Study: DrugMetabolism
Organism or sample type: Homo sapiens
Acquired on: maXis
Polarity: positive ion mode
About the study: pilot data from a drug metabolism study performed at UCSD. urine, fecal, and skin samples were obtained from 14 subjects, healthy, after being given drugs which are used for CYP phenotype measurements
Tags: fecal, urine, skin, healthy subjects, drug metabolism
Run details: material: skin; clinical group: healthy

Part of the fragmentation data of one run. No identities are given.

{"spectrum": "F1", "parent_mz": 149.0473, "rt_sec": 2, "peak_mz": [105.0314,106.0326,99.0001,142.9825], "intensity": [999,111,31,29]}

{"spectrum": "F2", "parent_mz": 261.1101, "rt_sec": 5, "peak_mz": [261.1130,236.9937,239.0542,207.9209,156.9580,237.9896,213.9639,226.9848,231.9485], "intensity": [999,104,81,68,58,58,56,51,43]}

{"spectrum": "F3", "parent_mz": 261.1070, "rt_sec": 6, "peak_mz": [261.1092,196.9790,148.9978,168.9596,248.0072,132.0042], "intensity": [999,114,80,80,77,58]}

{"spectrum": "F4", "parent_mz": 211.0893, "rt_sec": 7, "peak_mz": [149.0566,105.0312,150.0606,143.0046,144.9584,117.9896,187.9835], "intensity": [999,250,128,99,78,49,49]}

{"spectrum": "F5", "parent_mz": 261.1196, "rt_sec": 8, "peak_mz": [105.0290,167.0217,197.9972,259.2533,226.0260,149.0041,219.1914,243.1617,143.1047], "intensity": [999,738,619,595,548,523,452,452,428]}

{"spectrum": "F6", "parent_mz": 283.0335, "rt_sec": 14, "peak_mz": [192.0553,183.0493,193.0562,200.0431,191.0387,263.0619,162.0434,153.0390,143.0192,127.0351], "intensity": [999,288,156,141,134,92,91,86,80,75]}

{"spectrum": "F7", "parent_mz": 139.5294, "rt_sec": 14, "peak_mz": [121.0366,119.0159,137.0260,122.0435,95.0517,96.9678,96.0118,113.0339,84.9622,100.0288], "intensity": [999,141,127,98,58,39,33,33,32,30]}

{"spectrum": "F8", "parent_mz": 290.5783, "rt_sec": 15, "peak_mz": [200.0437,191.0376,209.0483,155.0287,170.0316,201.0492,182.0321,161.0284,152.0221,202.0421], "intensity": [999,196,108,48,36,33,30,28,27,24]}

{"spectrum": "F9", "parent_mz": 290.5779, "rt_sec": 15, "peak_mz": [200.0435,191.0375,209.0494,155.0274,201.0473,161.0268,164.0329,202.0365,182.0329,170.9946], "intensity": [999,249,114,73,51,37,28,23,22,22]}

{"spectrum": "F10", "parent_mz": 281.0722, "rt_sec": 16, "peak_mz": [192.0550,183.0497,193.0525,200.0438,153.0368,191.0414,262.1249,203.0367,127.0374,182.0327], "intensity": [999,258,213,206,187,166,114,107,83,83]}

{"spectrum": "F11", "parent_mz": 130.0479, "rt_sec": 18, "peak_mz": [130.0486,84.0405,85.0435,112.0891,128.0412,83.0561,107.0684,78.9934], "intensity": [999,436,82,80,47,33,25,24]}

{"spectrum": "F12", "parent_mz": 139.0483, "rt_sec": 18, "peak_mz": [121.0374,139.0489,122.0397,122.0160,100.0243,132.0594,104.0296,98.9749], "intensity": [999,812,40,29,28,25,21,14]}

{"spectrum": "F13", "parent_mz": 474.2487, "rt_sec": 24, "peak_mz": [132.1005,163.0742,86.0925,365.1402,337.1053,163.0498,221.1432,344.9886,244.9705,165.0801], "intensity": [999,136,126,81,77,65,63,61,57,55]}

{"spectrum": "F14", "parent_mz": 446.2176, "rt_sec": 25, "peak_mz": [132.0995,149.0592,86.0923,353.0846,133.1037,337.1057,339.1118,331.0412,131.0794,268.1045], "intensity": [999,134,127,27,23,20,19,19,15,15]}

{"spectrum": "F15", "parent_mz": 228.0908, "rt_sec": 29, "peak_mz": [167.0716,181.0543,209.1508,177.0536,184.0569,142.0857,209.0475,123.0741,143.9857,121.0996], "intensity": [999,756,729,689,689,635,473,459,432,392]}

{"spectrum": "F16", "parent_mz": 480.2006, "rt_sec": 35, "peak_mz": [166.0835,337.1075,120.0785,149.0493,177.1121,347.0147,140.0273,220.9940,365.1558,348.0721], "intensity": [999,167,122,58,52,50,47,47,47,45]}

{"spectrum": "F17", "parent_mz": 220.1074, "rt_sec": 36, "peak_mz": [176.1153,220.1071,177.1179,136.9198,95.0570,172.9389,217.0766,202.0029,173.1296,202.0988], "intensity": [999,361,233,123,105,99,92,89,71,71]}

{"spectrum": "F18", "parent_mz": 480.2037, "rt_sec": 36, "peak_mz": [166.0866,120.0757,167.0849,337.0938,166.0528,280.8632,149.0550,121.0876,140.0746,199.0599], "intensity": [999,254,171,153,85,80,64,62,56,56]}

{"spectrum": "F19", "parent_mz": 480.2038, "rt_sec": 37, "peak_mz": [166.0846,120.0786,337.1078,213.0738,149.0551,167.0836,252.0250,166.0202,343.0114,121.0783], "intensity": [999,190,112,78,69,56,51,49,47,44]}

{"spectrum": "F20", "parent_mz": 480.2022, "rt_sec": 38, "peak_mz": [166.0855,337.1094,120.0782,155.0305,262.8917,166.0586,145.0469,226.0394,298.0853,460.1811], "intensity": [999,238,212,81,81,74,72,69,69,69]}

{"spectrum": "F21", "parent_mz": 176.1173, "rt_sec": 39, "peak_mz": [176.1178,157.0834,129.1088,159.0759,136.9281,170.0393,152.0078,97.0592,166.0367,109.0611], "intensity": [999,137,122,113,96,84,79,72,72,70]}

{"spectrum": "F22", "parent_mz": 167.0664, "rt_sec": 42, "peak_mz": [120.0782,167.0664,121.0820,143.9957,151.0358,109.0634,149.0623,119.0308,84.9414,131.0443], "intensity": [999,210,62,47,40,35,35,29,27,26]}

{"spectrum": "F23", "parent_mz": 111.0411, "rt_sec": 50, "peak_mz": [111.0427,98.5063,95.9995], "intensity": [999,74,56]}

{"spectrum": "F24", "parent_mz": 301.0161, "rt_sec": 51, "peak_mz": [221.0582,186.0908,223.0605,169.0470,222.0661,158.0856,149.0239,275.9449,157.0808,268.0761], "intensity": [999,538,284,156,141,133,115,104,91,86]}

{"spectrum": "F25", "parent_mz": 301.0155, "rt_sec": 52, "peak_mz": [221.0573,301.0153,223.0533,157.0788,186.0884,222.0568,187.0886,192.8868,132.0956,211.1397], "intensity": [999,344,263,151,105,79,76,67,63,63]}

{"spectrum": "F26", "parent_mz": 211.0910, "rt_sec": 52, "peak_mz": [149.0582,211.0950,105.0303,150.0612,195.1198,149.0354,193.1612,123.1174,123.0496,138.1069], "intensity": [999,503,282,172,120,110,104,97,83,83]}

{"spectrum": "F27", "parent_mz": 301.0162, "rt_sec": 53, "peak_mz": [221.0592,186.0869,223.0537,301.0183,185.0819,222.0596,157.0819,169.0488,143.0313,189.0037], "intensity": [999,289,205,137,119,86,70,56,41,40]}

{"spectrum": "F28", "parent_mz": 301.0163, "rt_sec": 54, "peak_mz": [221.0586,223.0553,301.0137,222.0570,186.0865,224.0647,157.0835,206.0287,221.0018,155.0357], "intensity": [999,240,199,160,92,57,37,37,35,34]}

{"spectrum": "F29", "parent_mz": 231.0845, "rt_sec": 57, "peak_mz": [231.0830,221.0586,133.0662,134.0069,154.0713,171.9453,197.0804,209.0557,105.9294,117.0882], "intensity": [999,204,95,83,81,81,78,72,69,69]}

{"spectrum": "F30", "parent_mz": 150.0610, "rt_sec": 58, "peak_mz": [150.0643,105.0297,81.0384,108.0144,95.0377,131.9996], "intensity": [999,863,273,256,171,162]}

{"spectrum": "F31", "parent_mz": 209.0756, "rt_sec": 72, "peak_mz": [209.0770,149.0573,105.0311,153.0332,97.0905,149.0998,184.1252,191.1111,179.0282,123.0397], "intensity": [999,555,199,121,96,93,93,84,81,78]}

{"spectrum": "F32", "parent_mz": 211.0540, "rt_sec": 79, "peak_mz": [149.0579,151.0352,105.0321,167.0697,177.0580,153.0403,200.0503,125.0588,195.0627,192.0300], "intensity": [999,228,187,130,127,113,110,94,86,84]}

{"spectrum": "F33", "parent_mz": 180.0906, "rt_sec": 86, "peak_mz": [171.0839,180.0883,133.0462,141.0238,162.0757,168.0517,172.0829,139.9584,141.0098,138.0666], "intensity": [999,601,132,86,83,83,83,81,72,70]}

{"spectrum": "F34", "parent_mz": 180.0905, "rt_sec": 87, "peak_mz": [171.0852,180.0896,144.1058,173.0751,119.9479,143.1054,159.0313,151.0736,162.0831,165.0877], "intensity": [999,478,81,67,43,42,38,36,36,36]}

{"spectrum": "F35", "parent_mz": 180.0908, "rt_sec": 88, "peak_mz": [171.0845,180.0881,143.1054,144.0572,162.0823,145.0300,85.0655,151.0681,164.0725,140.0098], "intensity": [999,420,107,60,54,43,38,38,38,37]}

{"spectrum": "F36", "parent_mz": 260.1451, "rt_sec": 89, "peak_mz": [180.0910,171.0832,143.1068,97.0998,243.0234,180.0647,217.0797,132.1041,162.0789,244.1205], "intensity": [999,456,444,145,123,99,86,84,75,73]}

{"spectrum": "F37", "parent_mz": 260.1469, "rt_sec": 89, "peak_mz": [171.0845,180.0908,132.1010,162.0806,125.0927,181.0544,143.1062,243.0309,181.0915,241.1002], "intensity": [999,977,433,274,227,215,209,196,159,149]}

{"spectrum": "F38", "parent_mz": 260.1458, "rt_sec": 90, "peak_mz": [180.0887,171.0858,143.1083,132.1004,168.9805,181.0566,183.0586,163.0840,183.0962,243.0357], "intensity": [999,431,159,131,69,64,59,58,56,55]}

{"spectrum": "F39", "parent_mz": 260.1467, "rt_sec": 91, "peak_mz": [180.0890,171.0827,143.1072,162.0754,217.0744,86.0910,132.0990,199.0587,125.0876,243.0321], "intensity": [999,362,257,197,156,151,128,128,117,112]}

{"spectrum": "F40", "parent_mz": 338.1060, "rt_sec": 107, "peak_mz": [338.1090,181.0823,183.0997,237.9261,248.0798], "intensity": [999,505,71,30,28]}

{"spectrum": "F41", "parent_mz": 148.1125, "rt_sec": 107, "peak_mz": [105.0312,148.1089,109.0428,96.9885,127.0455,116.0274,117.0350,138.0478,113.9607,137.0531], "intensity": [999,968,448,395,364,343,343,302,260,250]}

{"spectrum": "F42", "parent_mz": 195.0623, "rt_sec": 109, "peak_mz": [195.0589,172.9759,135.0951,193.1395,190.9465,133.9268,172.9377,133.0878,101.0593,179.0659], "intensity": [999,96,82,82,71,52,52,50,43,43]}

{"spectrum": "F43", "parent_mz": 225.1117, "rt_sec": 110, "peak_mz": [225.1108,141.0900,203.0557,139.1210,136.0737,215.9333,95.0810,182.9496,207.1220,105.0322], "intensity": [999,120,115,92,85,82,80,75,75,72]}

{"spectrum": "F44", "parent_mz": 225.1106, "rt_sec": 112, "peak_mz": [225.1096,141.0944,178.0802,93.0316,138.0620,140.0792,203.0425,191.0704,214.0647,106.9399], "intensity": [999,121,90,72,70,67,65,62,62,54]}

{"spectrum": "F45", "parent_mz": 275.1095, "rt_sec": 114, "peak_mz": [275.1083,264.9819,203.0732,259.1092,228.0040,247.0494,222.0599,205.0625,242.0952,113.0666], "intensity": [999,112,102,72,70,70,64,62,62,56]}

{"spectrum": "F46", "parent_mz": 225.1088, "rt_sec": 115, "peak_mz": [225.1091,173.1483,136.9272,151.0316,198.0822,99.0404,208.0908,195.9700,194.0563,167.0688], "intensity": [999,87,78,71,71,60,60,58,54,49]}

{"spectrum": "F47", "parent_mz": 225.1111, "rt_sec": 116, "peak_mz": [225.1086,209.1521,139.0665,86.9488,207.1136,190.9636,223.2063,139.0434,151.0398,145.9261], "intensity": [999,52,46,45,45,42,40,38,37,35]}

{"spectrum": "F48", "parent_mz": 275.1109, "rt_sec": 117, "peak_mz": [275.1117,215.0403,155.0639,257.9621,135.1148,203.0666,245.1049,155.1057,179.0096,235.0832], "intensity": [999,58,44,41,38,38,38,35,34,34]}

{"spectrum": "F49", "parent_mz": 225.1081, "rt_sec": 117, "peak_mz": [225.1101,207.1363,207.1019,147.0316,209.0530,184.9766,139.0484,183.1149,165.0497,159.9683], "intensity": [999,107,93,68,51,46,44,35,34,32]}

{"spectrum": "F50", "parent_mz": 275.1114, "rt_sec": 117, "peak_mz": [275.1114,264.0690,243.1539,111.0793,235.0463,133.0252,235.0901,184.1165,173.9884,217.0465], "intensity": [999,86,60,57,53,51,51,48,46,46]}

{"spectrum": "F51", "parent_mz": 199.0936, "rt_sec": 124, "peak_mz": [199.0949,183.1012,181.0883,166.0588,181.1284,135.0796,182.0888,153.0871,139.0482,141.9588], "intensity": [999,138,128,82,81,60,60,52,47,36]}

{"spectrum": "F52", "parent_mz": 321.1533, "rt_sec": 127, "peak_mz": [321.1533,303.1405,303.0711,304.1489,319.1395,111.0391,280.1788,235.1237,241.0597,209.8925], "intensity": [999,561,86,72,70,51,44,38,37,35]}

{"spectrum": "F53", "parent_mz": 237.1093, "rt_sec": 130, "peak_mz": [237.1101,195.0596,151.0426,208.0897,203.9078,105.0220,225.0711,199.0165,166.0914,220.1429], "intensity": [999,113,107,104,90,81,81,78,75,75]}

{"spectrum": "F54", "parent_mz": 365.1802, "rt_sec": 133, "peak_mz": [365.1787,347.1695,181.0438,314.1207,324.1967,363.1606,145.0125,233.0749,205.1373,217.1198], "intensity": [999,220,63,43,39,31,30,28,27,26]}

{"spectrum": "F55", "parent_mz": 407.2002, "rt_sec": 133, "peak_mz": [347.1693,348.1767,213.0755,251.0952,181.0457,185.0808,405.1828,125.0589,407.1965,209.0854], "intensity": [999,191,163,78,68,60,56,55,53,52]}

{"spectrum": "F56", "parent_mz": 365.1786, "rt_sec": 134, "peak_mz": [365.1796,347.1674,363.1657,324.2072,185.0847,227.0583,294.0842,93.0662,243.0960,333.1298], "intensity": [999,293,116,93,81,48,48,46,42,42]}

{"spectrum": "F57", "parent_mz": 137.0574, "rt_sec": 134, "peak_mz": [137.0577,104.0338,111.0195,88.0214,122.0682,123.0046,109.0573,122.0344], "intensity": [999,106,87,69,55,55,53,48]}

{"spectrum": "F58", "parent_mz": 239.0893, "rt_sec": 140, "peak_mz": [239.0870,137.0545,163.0744,169.0824,129.0895,205.1231,131.0045,153.0863,223.1389,97.0643], "intensity": [999,308,271,228,210,203,197,197,197,185]}

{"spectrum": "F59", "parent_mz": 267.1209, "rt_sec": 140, "peak_mz": [267.1237,194.0880,250.1160,208.1106,251.1447,249.1246,249.1551,246.0531,185.0642,99.0769], "intensity": [999,309,212,163,143,133,123,116,103,100]}

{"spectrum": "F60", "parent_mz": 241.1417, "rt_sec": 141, "peak_mz": [241.1422,223.1076,126.0525,155.1019,197.1230,221.1123,193.1096,221.0678,223.1609,224.1638], "intensity": [999,182,175,84,73,56,52,47,47,47]}

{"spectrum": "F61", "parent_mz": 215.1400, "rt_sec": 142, "peak_mz": [173.1376,155.1036,213.1481,168.0718,199.0974,162.0795,153.0864,139.0772,179.1092,124.0798], "intensity": [999,779,745,728,677,610,593,542,542,525]}

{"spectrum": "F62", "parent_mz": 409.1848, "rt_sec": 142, "peak_mz": [409.1844,407.1913,241.1421,147.0745,205.0947,218.0944,302.1493,308.1289,406.6797,151.0752], "intensity": [999,226,14,13,12,12,12,11,11,11]}

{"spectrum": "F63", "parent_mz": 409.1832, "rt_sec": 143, "peak_mz": [407.1885,409.1857,349.1834,249.1131,209.0781,225.1109,278.1652,275.1247,143.1050,210.0786], "intensity": [999,870,106,90,64,47,44,27,23,23]}

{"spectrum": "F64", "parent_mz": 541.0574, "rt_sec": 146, "peak_mz": [283.1515,271.0300,479.2499,181.0490,480.2517,281.1357,156.0097,272.0403,273.0290,331.8170], "intensity": [999,895,609,338,198,180,154,113,94,94]}

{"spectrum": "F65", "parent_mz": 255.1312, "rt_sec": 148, "peak_mz": [195.0952,196.1000,83.0176,159.0778,199.0985,181.0871,125.0877,133.0540,229.0662,194.0752], "intensity": [999,180,139,134,131,122,102,102,102,90]}

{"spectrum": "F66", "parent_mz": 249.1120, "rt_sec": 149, "peak_mz": [249.1144,167.1057,149.0956,195.0995,231.1245,185.1147,213.1158,83.0827,217.0877,191.1080], "intensity": [999,313,247,190,187,152,150,123,123,121]}

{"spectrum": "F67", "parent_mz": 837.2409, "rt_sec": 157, "peak_mz": [285.0212,287.0188,156.0103,286.0231,249.1131,267.1230,288.0187,575.2098,250.1146,251.1290], "intensity": [999,279,174,119,89,58,56,40,40,20]}

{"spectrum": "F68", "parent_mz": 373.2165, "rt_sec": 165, "peak_mz": [211.1692,193.1574,135.1150,175.1466,137.0935,212.1719,109.0984,166.0899,133.0993,144.0762], "intensity": [999,373,265,183,135,112,108,108,99,75]}

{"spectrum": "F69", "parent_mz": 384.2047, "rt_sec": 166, "peak_mz": [384.2052,382.1945,381.6996,89.0565,133.0851,221.1446,99.0424,153.0885,267.1172,119.0819], "intensity": [999,116,104,66,51,47,47,44,44,33]}

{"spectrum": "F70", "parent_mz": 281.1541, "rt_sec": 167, "peak_mz": [187.1106,107.0467,133.0608,147.0798,268.0948,217.0933,161.0933,263.0834,261.0418,209.0806], "intensity": [999,867,742,416,255,244,224,181,179,154]}

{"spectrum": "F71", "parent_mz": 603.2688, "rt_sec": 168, "peak_mz": [415.1645,416.1681,245.0688,263.0804,227.0580,417.1672,433.1726,209.0511], "intensity": [999,186,113,100,73,39,29,18]}

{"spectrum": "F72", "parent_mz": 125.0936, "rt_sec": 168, "peak_mz": [125.0948,81.0660,84.9547,95.0810,110.9741,109.1082], "intensity": [999,226,90,77,77,53]}

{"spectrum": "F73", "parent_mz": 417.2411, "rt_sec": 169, "peak_mz": [166.0900,89.0560,144.0753,155.1001,263.0799,133.0843,415.1576,245.0717,177.1096,188.1020], "intensity": [999,951,811,675,614,611,554,509,395,388]}

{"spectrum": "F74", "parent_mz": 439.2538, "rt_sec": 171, "peak_mz": [89.0560,133.0844,144.0760,437.2474,166.0882,188.1022,177.1119,210.1166,221.1375,102.0655], "intensity": [999,914,911,869,811,728,659,458,336,276]}

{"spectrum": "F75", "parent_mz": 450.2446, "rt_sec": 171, "peak_mz": [450.2446,447.7383,188.1014,447.2368,89.0571,439.2491,144.0765,448.2369,232.1288,181.0440], "intensity": [999,120,64,61,58,52,39,37,36,27]}

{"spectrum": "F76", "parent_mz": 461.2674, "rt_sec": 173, "peak_mz": [133.0840,188.1041,144.0753,166.0878,177.1112,89.0563,232.1300,221.1393,210.1156,261.1047], "intensity": [999,836,771,728,724,719,416,349,247,231]}

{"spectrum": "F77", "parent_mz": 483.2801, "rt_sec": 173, "peak_mz": [133.0837,188.1029,166.0887,89.0563,177.1119,144.0763,481.2405,210.1149,232.1278,155.0966], "intensity": [999,808,750,732,689,373,327,315,283,208]}

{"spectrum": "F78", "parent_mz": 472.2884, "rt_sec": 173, "peak_mz": [133.0835,89.0566,177.1123,155.0981,469.2750,221.1396,124.0789,80.0506,146.0924,199.1251], "intensity": [999,722,605,338,252,244,223,209,208,195]}

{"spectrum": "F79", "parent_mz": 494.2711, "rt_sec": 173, "peak_mz": [494.2704,491.2625,151.0380,491.7639,166.0880,177.1107,483.2850,185.0801,492.2985,169.0469], "intensity": [999,92,68,63,37,34,30,29,29,28]}

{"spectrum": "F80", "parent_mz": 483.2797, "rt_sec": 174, "peak_mz": [89.0560,133.0825,177.1116,166.0893,144.0755,188.1007,481.2447,232.1278,199.1255,254.1442], "intensity": [999,933,726,553,543,537,505,298,267,253]}

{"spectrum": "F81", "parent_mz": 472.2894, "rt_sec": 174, "peak_mz": [133.0837,89.0562,124.0782,177.1107,155.0986,102.0633,221.1352,199.1342,469.2565,263.1239], "intensity": [999,719,336,316,273,251,249,232,189,179]}

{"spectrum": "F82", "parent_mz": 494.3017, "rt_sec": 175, "peak_mz": [89.0556,133.0843,177.1119,155.0970,301.0948,199.1226,283.1533,102.0644,233.0780,124.0784], "intensity": [999,919,884,494,477,372,344,323,323,308]}

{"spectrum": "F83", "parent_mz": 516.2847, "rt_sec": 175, "peak_mz": [516.2830,211.1687,193.1578,177.1113,135.1133,307.1542,145.0499,89.0563,166.0896,102.0648], "intensity": [999,553,169,101,99,77,60,57,55,54]}

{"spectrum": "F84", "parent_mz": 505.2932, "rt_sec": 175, "peak_mz": [295.0492,313.0597,285.0677,267.0556,459.1351,233.0789,293.1368,296.0504,317.0654,155.0966], "intensity": [999,733,684,477,369,335,329,280,278,266]}

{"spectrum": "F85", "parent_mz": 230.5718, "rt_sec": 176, "peak_mz": [105.0302,215.0235,197.0132,149.0582,179.0022,163.0260,207.0544,160.9906,150.0620,225.0634], "intensity": [999,347,336,249,247,196,189,177,176,143]}

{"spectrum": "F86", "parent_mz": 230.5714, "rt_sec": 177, "peak_mz": [105.0302,215.0226,197.0107,179.0011,149.0575,163.0275,160.9906,225.0653,181.0375,150.0625], "intensity": [999,438,424,405,222,172,139,133,125,124]}

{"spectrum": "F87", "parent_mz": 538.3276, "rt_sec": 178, "peak_mz": [133.0851,177.1118,89.0555,199.1258,155.0949,535.2911,124.0764,87.0393,221.1376,230.0692], "intensity": [999,843,438,281,239,235,234,191,156,123]}

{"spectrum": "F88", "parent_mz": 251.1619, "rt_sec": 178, "peak_mz": [251.1610,107.0828,145.0993,198.0595,207.0643,105.0374,163.0795,232.1666,81.0639,119.0772], "intensity": [999,58,37,34,26,25,25,25,24,23]}

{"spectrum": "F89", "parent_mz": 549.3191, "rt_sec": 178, "peak_mz": [337.1057,338.1083,233.0786,133.0819,89.0563,177.1128,144.0755,188.1050,232.1319,337.1601], "intensity": [999,160,103,81,80,66,65,60,51,46]}

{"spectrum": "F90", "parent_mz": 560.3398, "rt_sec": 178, "peak_mz": [133.0840,177.1107,89.0566,221.1374,155.0988,199.1248,351.1808,337.1040,349.1646,134.0908], "intensity": [999,745,678,409,352,306,279,274,155,152]}

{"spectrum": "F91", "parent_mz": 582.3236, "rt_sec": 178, "peak_mz": [582.3238,579.3129,133.0845,177.1125,580.3472,579.8154,571.8350,166.0896,144.0726,184.0725], "intensity": [999,91,80,62,58,48,36,35,29,28]}

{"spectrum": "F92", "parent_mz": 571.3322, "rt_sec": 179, "peak_mz": [133.0839,89.0567,188.1029,365.1384,144.0755,177.1098,210.1143,166.0897,254.1456,184.0708], "intensity": [999,757,705,593,533,483,464,412,365,363]}

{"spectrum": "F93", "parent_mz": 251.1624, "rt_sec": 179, "peak_mz": [251.1622,135.1151,235.1357,225.2024,191.1338,133.0954,165.0622,204.0639,211.0530,125.0915], "intensity": [999,67,51,46,42,41,41,41,41,40]}

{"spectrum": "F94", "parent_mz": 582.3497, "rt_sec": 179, "peak_mz": [133.0847,89.0561,177.1113,221.1394,199.1253,265.1665,155.0970,579.3026,243.1514,579.8122], "intensity": [999,846,834,392,391,255,253,235,207,195]}

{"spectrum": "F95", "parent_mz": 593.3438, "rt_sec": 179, "peak_mz": [133.0844,144.0758,188.1031,89.0565,177.1101,232.1290,166.0892,210.1152,254.1427,221.1404], "intensity": [999,842,823,691,553,505,418,399,384,335]}

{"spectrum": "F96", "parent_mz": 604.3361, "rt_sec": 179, "peak_mz": [604.3354,601.8531,177.1103,602.3605,144.0757,601.3177,335.1799,593.3531,602.3253,133.0825], "intensity": [999,57,44,37,35,30,28,28,27,26]}

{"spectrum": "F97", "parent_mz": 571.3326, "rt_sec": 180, "peak_mz": [365.1380,133.0844,177.1099,89.0567,233.0783,569.3302,232.1307,221.1371,166.0867,363.1813], "intensity": [999,769,610,551,522,477,460,409,370,354]}

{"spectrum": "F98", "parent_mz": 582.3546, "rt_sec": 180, "peak_mz": [133.0849,177.1110,89.0561,221.1366,579.3514,199.1217,155.0987,579.3171,243.1519,579.8384], "intensity": [999,825,769,579,437,433,382,317,302,285]}

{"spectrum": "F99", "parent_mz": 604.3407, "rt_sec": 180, "peak_mz": [604.3331,133.0832,177.1112,89.0558,221.1365,601.8495,155.0967,601.3232,243.1521,265.1597], "intensity": [999,295,209,207,153,121,99,76,71,66]}

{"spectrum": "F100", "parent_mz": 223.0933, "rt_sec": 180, "peak_mz": [223.0942,205.1235,111.0772,159.0604,161.1343,190.0679,209.0115,165.1303,207.1371,83.0065], "intensity": [999,57,55,52,52,51,45,42,42,41]}
